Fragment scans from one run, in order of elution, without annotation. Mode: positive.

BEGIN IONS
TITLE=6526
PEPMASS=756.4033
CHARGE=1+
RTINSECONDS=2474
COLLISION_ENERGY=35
235.0259 6
278.9137 7
322.8882 4
367.0939 4
499.1149 7
541.0629 100
702.9918 9
END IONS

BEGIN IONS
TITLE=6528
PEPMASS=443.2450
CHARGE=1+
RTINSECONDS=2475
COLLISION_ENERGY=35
147.0316 16
205.0686 100
221.1125 4
296.3336 6
297.2966 30
425.2838 36
END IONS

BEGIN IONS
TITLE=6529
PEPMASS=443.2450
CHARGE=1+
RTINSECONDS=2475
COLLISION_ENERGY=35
146.9780 16
147.9642 6
205.0514 100
206.1055 52
221.0406 5
279.2130 4
297.1967 25
298.1809 22
425.2200 14
426.2669 44
END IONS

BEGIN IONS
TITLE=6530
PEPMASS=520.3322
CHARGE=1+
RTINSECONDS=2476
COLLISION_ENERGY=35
503.2087 100
END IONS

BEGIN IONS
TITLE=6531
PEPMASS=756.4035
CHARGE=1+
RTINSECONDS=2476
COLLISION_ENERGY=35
234.9858 6
278.9151 6
322.9135 6
367.1434 4
498.9665 7
541.0483 100
702.8406 12
END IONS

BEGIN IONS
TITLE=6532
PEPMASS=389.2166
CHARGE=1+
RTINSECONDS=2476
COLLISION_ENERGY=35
167.0676 7
205.0431 9
225.1109 6
227.2514 32
241.0813 8
258.9679 8
267.1438 75
299.0181 100
301.2271 12
328.9554 6
348.2093 6
353.1325 18
357.2723 19
371.1847 68
END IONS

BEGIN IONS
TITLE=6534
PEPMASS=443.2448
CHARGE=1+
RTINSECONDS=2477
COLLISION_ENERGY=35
146.9651 18
147.9869 8
205.0653 100
206.0902 63
221.0858 5
297.1397 24
298.1951 26
425.2379 10
426.2797 55
END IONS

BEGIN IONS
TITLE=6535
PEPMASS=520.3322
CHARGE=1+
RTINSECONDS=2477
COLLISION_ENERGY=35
503.1922 100
END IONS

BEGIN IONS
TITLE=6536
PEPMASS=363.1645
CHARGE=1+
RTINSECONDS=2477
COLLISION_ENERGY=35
165.1591 4
182.7816 32
241.0680 4
246.8531 10
273.1596 7
279.3259 4
307.3558 7
317.0379 16
319.3937 6
327.2555 21
331.2692 11
334.1926 5
345.2056 100
348.3168 9
END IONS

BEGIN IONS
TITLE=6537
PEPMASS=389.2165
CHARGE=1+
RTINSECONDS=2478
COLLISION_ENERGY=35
167.1333 13
191.2352 13
257.2066 13
267.1859 75
285.0142 14
299.0808 100
315.2931 15
345.2013 15
347.3501 17
357.2222 70
359.2086 16
371.0116 91
372.1948 19
380.2279 28
END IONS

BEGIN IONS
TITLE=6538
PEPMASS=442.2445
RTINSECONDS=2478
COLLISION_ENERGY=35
146.9394 19
204.1369 20
205.0788 100
206.1610 9
277.1859 10
295.1568 37
296.2404 25
423.2469 16
424.2737 23
425.3347 10
END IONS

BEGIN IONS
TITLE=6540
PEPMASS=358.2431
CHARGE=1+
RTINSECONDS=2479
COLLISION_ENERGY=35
341.1913 100
END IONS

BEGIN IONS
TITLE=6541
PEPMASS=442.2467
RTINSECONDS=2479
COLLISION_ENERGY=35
147.0790 21
205.0597 100
206.0496 9
277.1406 8
278.2537 4
295.2026 29
296.2443 33
297.2294 5
423.2482 12
424.2043 27
425.2780 18
END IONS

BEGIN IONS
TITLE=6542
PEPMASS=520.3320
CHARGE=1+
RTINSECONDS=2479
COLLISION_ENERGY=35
504.0745 100
END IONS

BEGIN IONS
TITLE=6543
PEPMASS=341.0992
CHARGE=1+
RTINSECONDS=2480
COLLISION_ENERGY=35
147.1164 5
207.0461 100
304.8303 13
END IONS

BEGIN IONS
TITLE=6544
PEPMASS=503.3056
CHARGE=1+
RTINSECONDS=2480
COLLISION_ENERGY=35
176.9865 100
218.9624 11
221.0778 63
239.0657 20
264.9799 50
283.0611 19
308.9870 48
327.2300 14
353.2705 30
371.4077 24
397.1349 30
415.2474 60
459.2893 91
485.1229 56
END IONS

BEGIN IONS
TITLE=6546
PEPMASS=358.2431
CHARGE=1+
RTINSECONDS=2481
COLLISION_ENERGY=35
341.1288 100
END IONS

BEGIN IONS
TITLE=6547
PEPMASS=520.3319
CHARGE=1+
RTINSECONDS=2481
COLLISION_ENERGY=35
503.6838 45
504.3723 100
END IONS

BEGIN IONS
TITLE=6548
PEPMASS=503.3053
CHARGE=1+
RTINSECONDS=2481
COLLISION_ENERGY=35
175.0739 19
177.0513 100
221.1012 58
239.1679 12
265.0966 56
283.2354 25
309.1020 51
327.2883 11
353.0915 48
371.3275 20
397.0339 22
415.3736 64
459.2730 97
485.1947 43
END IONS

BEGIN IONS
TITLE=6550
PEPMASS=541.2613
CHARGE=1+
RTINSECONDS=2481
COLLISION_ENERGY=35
209.0317 43
257.0777 12
300.3130 9
343.3456 12
347.3611 11
379.0797 15
387.1699 98
401.2472 9
419.1490 40
437.7841 10
481.4824 15
511.2294 15
523.2408 100
524.7246 9
END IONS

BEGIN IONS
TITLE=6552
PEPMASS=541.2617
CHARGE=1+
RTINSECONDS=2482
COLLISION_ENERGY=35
209.0899 75
313.1020 12
330.6790 14
340.9346 10
383.1575 19
387.1635 82
400.9861 18
419.2004 100
479.4503 11
497.3011 16
505.2151 22
509.0410 11
522.3829 17
523.2263 40
END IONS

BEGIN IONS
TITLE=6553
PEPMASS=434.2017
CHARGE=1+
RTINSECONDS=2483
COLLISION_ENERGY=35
219.2245 27
236.1250 15
254.8935 58
270.3223 16
286.9578 24
312.1839 20
347.4006 11
362.8263 17
380.3281 43
406.3040 16
416.1288 100
420.2434 35
END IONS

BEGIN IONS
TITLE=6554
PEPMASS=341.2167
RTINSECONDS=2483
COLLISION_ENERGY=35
103.0469 7
132.9727 7
147.0795 14
177.1122 6
207.0604 100
253.1754 4
END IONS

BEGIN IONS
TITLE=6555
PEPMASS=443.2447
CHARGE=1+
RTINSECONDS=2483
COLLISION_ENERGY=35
147.0361 15
147.9790 16
149.0276 7
205.0657 79
206.0630 100
207.1055 65
222.0847 4
279.1836 5
280.2212 5
297.2258 15
298.2325 30
299.2281 30
427.3112 96
END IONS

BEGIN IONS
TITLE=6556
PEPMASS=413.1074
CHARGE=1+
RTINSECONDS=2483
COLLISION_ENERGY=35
176.0587 23
221.0019 23
251.2351 49
271.2584 34
318.3295 30
323.7471 70
350.3402 27
353.0734 27
353.9309 51
355.3411 36
361.0869 41
371.0665 37
395.4055 100
396.2417 75
END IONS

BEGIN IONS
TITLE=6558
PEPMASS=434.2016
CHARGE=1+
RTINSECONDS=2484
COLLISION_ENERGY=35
185.2375 21
254.1894 32
254.8464 43
273.1142 24
276.3348 20
289.2555 29
295.1151 100
331.1400 22
388.4687 45
398.0621 38
407.4031 34
416.1653 43
420.0886 28
425.3495 29
END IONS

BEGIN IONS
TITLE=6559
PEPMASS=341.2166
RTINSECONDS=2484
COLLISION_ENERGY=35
102.9230 10
133.0244 12
146.9585 24
177.0238 9
207.0010 100
220.9866 4
253.1632 7
297.1406 5
END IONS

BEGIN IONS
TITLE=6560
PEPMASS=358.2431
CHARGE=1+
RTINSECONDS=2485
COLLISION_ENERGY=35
341.3672 21
342.2536 100
END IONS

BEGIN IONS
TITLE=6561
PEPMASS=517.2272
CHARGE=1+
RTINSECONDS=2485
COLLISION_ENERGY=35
223.0832 10
355.3481 6
385.1779 100
498.9719 8
END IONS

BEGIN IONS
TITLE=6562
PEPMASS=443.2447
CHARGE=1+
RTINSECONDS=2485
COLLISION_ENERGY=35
146.9360 15
147.8921 13
149.0294 7
205.0558 73
206.0883 100
207.0640 67
222.1316 6
223.1364 4
279.2126 4
297.2632 16
298.2118 31
299.2098 31
427.2933 90
END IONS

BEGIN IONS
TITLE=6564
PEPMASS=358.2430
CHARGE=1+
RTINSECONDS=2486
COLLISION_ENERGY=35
341.0281 15
342.1643 100
END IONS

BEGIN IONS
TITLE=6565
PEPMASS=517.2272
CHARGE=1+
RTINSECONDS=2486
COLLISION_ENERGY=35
205.1167 4
223.2038 11
355.1588 8
385.1395 100
499.2549 9
END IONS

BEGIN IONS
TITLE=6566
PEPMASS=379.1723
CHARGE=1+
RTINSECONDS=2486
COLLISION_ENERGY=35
188.9987 24
211.1615 17
214.9335 9
233.0017 8
251.1741 14
273.0947 24
274.8848 7
277.1162 15
293.0192 14
315.0473 9
333.0993 17
335.2041 60
361.2572 100
369.8109 18
END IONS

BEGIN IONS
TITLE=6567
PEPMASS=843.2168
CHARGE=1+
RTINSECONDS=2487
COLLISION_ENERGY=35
257.9480 6
286.1368 11
301.0329 100
463.0386 44
549.0386 34
595.1487 6
625.1357 7
667.0430 4
681.0636 44
711.0767 54
757.1297 8
END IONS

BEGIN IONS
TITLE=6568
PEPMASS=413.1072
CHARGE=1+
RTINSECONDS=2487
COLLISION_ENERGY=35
217.0278 17
233.2773 20
234.9316 16
265.0833 25
279.9640 21
331.2148 10
349.2918 28
353.4142 23
361.3202 13
372.2866 12
392.1472 24
395.2155 100
396.3595 12
397.3939 9
END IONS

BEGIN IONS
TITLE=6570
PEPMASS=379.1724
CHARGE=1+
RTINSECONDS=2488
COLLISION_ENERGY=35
145.1877 16
147.0886 9
232.9300 10
247.1082 9
251.0237 10
261.1807 12
281.0588 18
293.2862 13
317.3389 14
321.3980 16
333.1944 13
343.3706 13
361.3347 100
370.1022 10
END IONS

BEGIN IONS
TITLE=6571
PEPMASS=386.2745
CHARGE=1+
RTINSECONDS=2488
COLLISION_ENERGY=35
147.0098 6
341.1401 100
END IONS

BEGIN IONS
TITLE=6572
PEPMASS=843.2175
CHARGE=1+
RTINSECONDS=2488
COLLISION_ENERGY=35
258.0251 5
286.1652 12
301.0619 100
463.0402 47
505.1627 4
549.1068 40
595.0602 4
625.0762 7
681.1318 47
711.0959 50
757.0131 10
END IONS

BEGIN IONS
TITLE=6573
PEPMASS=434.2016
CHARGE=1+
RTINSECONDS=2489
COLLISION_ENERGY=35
187.0135 8
271.2041 4
349.1960 18
391.2233 100
END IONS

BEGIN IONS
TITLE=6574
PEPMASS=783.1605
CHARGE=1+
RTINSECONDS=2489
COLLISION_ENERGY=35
287.1033 75
329.1829 7
517.0359 10
535.1510 100
765.1287 11
END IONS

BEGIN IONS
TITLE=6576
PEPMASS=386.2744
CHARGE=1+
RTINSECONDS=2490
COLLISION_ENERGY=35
147.0503 5
341.1306 100
END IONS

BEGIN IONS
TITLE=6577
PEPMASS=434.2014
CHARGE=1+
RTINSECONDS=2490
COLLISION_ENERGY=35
271.1802 4
273.0975 8
349.1674 11
373.2700 5
391.1451 100
417.1586 8
END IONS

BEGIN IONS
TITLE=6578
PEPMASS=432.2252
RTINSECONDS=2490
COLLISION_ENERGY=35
183.9529 19
363.1071 19
390.8994 31
396.2803 38
397.0589 87
414.4730 100
417.1968 49
END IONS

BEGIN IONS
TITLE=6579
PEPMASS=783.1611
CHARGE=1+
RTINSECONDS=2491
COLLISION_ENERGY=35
287.1602 61
329.2391 4
517.1114 11
535.0128 100
576.9971 6
621.0735 5
764.2841 4
765.2881 16
END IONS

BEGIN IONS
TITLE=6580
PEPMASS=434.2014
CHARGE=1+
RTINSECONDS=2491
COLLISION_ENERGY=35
132.9848 12
226.9209 10
271.7978 18
274.0906 13
294.3679 17
350.1278 25
390.1042 12
392.0843 97
393.1501 21
400.0180 11
417.2693 14
418.3102 19
419.3355 100
427.1331 29
END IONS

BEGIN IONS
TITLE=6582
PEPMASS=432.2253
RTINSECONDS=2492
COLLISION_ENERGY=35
235.0443 13
253.1374 21
292.9886 28
351.3877 9
356.0491 13
378.8792 13
387.2326 9
396.8024 13
398.1902 14
414.2687 100
415.1019 55
END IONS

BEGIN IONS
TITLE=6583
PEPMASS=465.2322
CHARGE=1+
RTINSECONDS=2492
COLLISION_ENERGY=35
303.1531 34
304.8473 4
369.2328 5
375.3246 4
393.2198 25
407.2800 100
408.3386 15
411.2107 4
421.1682 13
429.1166 4
435.2861 4
447.3599 36
END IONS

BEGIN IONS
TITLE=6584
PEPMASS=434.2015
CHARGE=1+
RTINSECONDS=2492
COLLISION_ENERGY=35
228.0652 16
284.3203 8
286.0683 6
294.2113 13
297.1322 13
335.9824 8
340.8614 5
350.1497 13
379.1479 7
392.0814 54
399.4471 8
417.6942 13
419.1906 100
422.0793 9
END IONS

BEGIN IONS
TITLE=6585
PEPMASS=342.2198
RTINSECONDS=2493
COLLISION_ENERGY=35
102.9555 49
104.0467 53
132.9384 76
134.0241 18
147.0167 100
148.0708 73
177.1153 20
178.0074 29
208.0235 26
254.1909 26
296.2719 18
298.0288 30
300.8132 18
323.9556 42
END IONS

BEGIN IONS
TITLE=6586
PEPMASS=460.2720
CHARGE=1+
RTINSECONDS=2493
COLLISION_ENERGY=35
378.9496 100
396.3511 4
397.0827 9
425.1470 18
443.2941 84
END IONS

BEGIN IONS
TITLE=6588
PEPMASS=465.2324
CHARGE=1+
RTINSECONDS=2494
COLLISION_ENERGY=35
301.2351 5
303.1354 45
322.8946 5
345.1744 6
393.3455 29
403.1829 5
407.3703 100
408.3415 9
411.2867 6
421.2329 12
429.1811 15
435.0918 23
447.1210 35
END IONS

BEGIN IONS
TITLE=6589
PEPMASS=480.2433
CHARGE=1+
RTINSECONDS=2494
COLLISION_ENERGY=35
264.9302 6
301.0673 21
302.0630 27
316.9941 5
318.1861 6
319.2028 6
359.1083 17
423.3360 39
424.1967 7
427.0282 5
435.1981 13
437.1799 11
445.1627 11
463.1391 100
END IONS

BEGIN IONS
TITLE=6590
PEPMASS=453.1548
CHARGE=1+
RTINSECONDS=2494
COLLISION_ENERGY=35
435.1738 100
END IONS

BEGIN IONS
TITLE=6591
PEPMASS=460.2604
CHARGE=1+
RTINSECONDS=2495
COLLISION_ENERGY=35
203.0501 4
378.9995 100
396.9868 13
425.1695 13
442.5407 8
443.2227 46
END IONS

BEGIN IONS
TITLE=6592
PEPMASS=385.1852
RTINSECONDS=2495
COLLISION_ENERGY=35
205.1969 8
223.0732 100
294.8492 6
296.2139 4
367.1624 8
END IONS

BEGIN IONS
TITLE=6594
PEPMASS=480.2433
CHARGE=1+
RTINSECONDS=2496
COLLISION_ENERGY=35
301.0720 11
302.1486 7
304.9817 8
306.0286 16
319.0090 8
333.0448 8
341.1708 9
423.3131 70
445.4046 6
448.0143 12
451.4024 11
463.2978 100
466.3837 11
471.9441 16
END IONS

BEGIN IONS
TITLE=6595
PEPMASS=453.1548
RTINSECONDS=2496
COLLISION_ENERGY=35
435.2407 100
END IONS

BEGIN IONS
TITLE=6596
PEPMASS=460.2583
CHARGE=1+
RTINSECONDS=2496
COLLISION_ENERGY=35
203.0809 4
379.0594 100
396.8923 11
425.1293 6
443.2659 27
END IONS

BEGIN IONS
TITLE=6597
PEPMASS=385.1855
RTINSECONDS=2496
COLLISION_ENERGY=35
205.0087 7
223.1675 100
367.0900 7
END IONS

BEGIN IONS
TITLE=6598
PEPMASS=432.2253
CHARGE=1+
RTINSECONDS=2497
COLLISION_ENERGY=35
185.0438 19
227.1193 12
229.1881 51
243.1516 21
247.1733 92
254.9426 41
271.1360 59
318.1176 15
352.9788 22
355.2150 16
387.1023 34
400.0420 26
401.1770 17
415.1520 100
END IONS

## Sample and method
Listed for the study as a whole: Petroselinum crispum, blank sample
Mass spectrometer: LTQ-FT (Thermo Fisher Scientific)
Sample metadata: treatment: greenhouse grown, 15N labeled; organism: Petroselinum crispum; cultivar: Paramount; tissue: shoot
Data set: LC-MS analysis of parsley
Accession: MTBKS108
